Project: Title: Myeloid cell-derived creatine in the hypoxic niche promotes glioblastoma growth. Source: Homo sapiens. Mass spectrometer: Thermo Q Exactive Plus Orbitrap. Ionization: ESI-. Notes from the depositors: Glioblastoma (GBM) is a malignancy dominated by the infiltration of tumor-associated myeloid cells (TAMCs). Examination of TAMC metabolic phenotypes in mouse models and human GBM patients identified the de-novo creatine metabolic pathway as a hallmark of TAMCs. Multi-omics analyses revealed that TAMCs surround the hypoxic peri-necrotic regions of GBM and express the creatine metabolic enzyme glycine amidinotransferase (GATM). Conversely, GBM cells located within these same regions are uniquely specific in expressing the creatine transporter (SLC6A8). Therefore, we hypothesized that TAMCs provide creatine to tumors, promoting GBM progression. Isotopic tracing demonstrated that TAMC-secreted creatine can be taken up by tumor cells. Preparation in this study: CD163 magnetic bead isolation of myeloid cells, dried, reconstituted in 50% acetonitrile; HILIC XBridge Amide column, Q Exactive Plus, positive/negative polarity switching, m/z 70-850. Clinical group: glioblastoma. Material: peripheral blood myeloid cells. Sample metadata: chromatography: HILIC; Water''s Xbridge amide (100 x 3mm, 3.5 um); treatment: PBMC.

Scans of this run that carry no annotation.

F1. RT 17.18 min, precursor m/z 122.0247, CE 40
50.0430, 3289 | 60.0173, 3306 | 122.0245, 10000

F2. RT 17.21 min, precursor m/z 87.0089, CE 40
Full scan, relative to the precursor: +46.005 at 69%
54.1317, 1881 | 55.6445, 1992 | 58.3519, 2410 |
85.3829, 2515 | 87.0090, 10000

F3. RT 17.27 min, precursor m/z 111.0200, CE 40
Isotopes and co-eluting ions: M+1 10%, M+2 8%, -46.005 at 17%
58.2163, 362 | 62.8222, 327 | 63.6584, 370 |
64.6891, 391 | 68.9506, 387 | 76.8964, 382 |
88.3611, 342 | 111.0200, 10000

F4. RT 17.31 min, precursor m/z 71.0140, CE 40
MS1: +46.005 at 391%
62.6022, 2357 | 71.0140, 10000

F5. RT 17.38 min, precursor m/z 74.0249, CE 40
51.9728, 198 | 54.1439, 228 | 56.2244, 194 |
62.1064, 265 | 69.7175, 243 | 74.0249, 10000

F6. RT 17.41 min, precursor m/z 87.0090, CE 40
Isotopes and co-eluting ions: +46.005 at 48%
59.0138, 2363 | 59.8676, 2358 | 61.7973, 2272 |
63.9020, 2454 | 87.0089, 10000

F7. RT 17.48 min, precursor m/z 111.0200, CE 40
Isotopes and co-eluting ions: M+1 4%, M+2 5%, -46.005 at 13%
52.8918, 291 | 60.0707, 315 | 60.2261, 334 |
70.7838, 322 | 89.8460, 349 | 92.9887, 356 |
103.7786, 371 | 105.3506, 450 | 111.0200, 10000

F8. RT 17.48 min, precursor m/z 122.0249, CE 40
60.0170, 3359 | 84.0395, 2953 | 88.0358, 3222 |
94.0295, 3183 | 109.1359, 3119 | 122.0244, 10000

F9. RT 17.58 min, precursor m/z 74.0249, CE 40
64.2953, 206 | 74.0248, 10000

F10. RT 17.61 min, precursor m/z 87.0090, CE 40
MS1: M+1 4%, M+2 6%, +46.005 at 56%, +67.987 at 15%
53.6112, 2576 | 54.1530, 2356 | 56.3166, 2028 |
57.4398, 2445 | 71.8767, 2487 | 87.0091, 10000

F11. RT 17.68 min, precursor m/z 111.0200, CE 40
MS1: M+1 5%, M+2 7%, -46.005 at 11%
50.0394, 318 | 55.2139, 273 | 81.1488, 320 |
89.9746, 311 | 111.0200, 10000

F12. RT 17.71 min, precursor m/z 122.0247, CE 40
53.9182, 2091 | 59.0136, 2578 | 60.0171, 3154 |
94.0295, 2578 | 122.0245, 10000

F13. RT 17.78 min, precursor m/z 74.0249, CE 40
56.3738, 208 | 74.0248, 10000

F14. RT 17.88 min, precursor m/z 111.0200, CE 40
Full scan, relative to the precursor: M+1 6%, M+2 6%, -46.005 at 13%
55.0057, 289 | 63.3830, 269 | 73.0205, 313 |
74.3064, 303 | 76.3992, 335 | 78.3220, 299 |
107.2353, 370 | 111.0200, 10000

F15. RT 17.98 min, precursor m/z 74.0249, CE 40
56.8034, 254 | 74.0248, 10000

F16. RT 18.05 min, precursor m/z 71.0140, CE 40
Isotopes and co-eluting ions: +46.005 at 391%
65.4553, 3416 | 71.0140, 10000

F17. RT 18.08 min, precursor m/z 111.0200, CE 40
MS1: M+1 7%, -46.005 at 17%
55.5469, 320 | 56.8264, 316 | 66.1565, 335 |
111.0201, 10000

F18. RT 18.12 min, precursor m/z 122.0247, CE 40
60.0170, 5713 | 61.9882, 3716 | 94.0294, 3547 |
122.0247, 10000

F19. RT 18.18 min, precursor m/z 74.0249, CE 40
51.1747, 225 | 62.2824, 254 | 74.0249, 10000

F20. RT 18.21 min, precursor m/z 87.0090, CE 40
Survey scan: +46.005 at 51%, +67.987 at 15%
60.6702, 2050 | 77.0574, 2688 | 82.7175, 2178 |
87.0089, 10000

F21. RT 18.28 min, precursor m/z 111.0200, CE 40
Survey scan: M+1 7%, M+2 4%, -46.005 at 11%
53.1987, 310 | 59.4386, 287 | 68.5857, 323 |
69.5263, 350 | 111.0200, 10000

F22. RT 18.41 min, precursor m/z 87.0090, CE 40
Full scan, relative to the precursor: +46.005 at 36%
53.7572, 2026 | 56.6207, 2035 | 57.8802, 1959 |
58.4566, 2112 | 59.2279, 1887 | 62.4692, 2433 |
79.7590, 2367 | 87.0090, 10000

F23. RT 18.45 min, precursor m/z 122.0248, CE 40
60.0170, 4348 | 91.9173, 2859 | 95.0499, 2816 |
103.1259, 2884 | 122.0247, 10000

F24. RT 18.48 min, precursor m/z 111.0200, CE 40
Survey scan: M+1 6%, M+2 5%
55.8133, 287 | 59.3153, 397 | 62.7523, 334 |
79.0775, 335 | 84.7380, 322 | 111.0200, 10000

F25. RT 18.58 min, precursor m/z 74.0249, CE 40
59.9019, 255 | 61.1850, 281 | 63.9884, 262 |
68.4893, 252 | 74.0249, 10000

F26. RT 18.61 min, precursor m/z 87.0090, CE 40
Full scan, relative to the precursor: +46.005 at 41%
50.4728, 2125 | 51.2846, 1792 | 62.3770, 2471 |
64.1397, 2908 | 87.0091, 10000

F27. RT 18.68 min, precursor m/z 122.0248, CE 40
59.0641, 1913 | 60.0170, 2917 | 70.0166, 2578 |
122.0247, 10000

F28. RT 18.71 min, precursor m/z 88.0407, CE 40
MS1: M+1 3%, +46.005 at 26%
70.8848, 145 | 88.0406, 10000

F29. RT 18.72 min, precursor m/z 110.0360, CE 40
66.0349, 10000 | 98.0119, 1888 | 110.0360, 3311

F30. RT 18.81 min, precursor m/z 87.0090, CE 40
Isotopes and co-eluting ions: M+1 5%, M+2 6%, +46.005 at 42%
68.3343, 1652 | 87.0090, 10000

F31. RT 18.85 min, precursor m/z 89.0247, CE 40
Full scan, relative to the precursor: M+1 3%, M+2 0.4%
57.0219, 181 | 57.3094, 125 | 60.8169, 164 |
65.2244, 129 | 71.0138, 177 | 89.0247, 10000
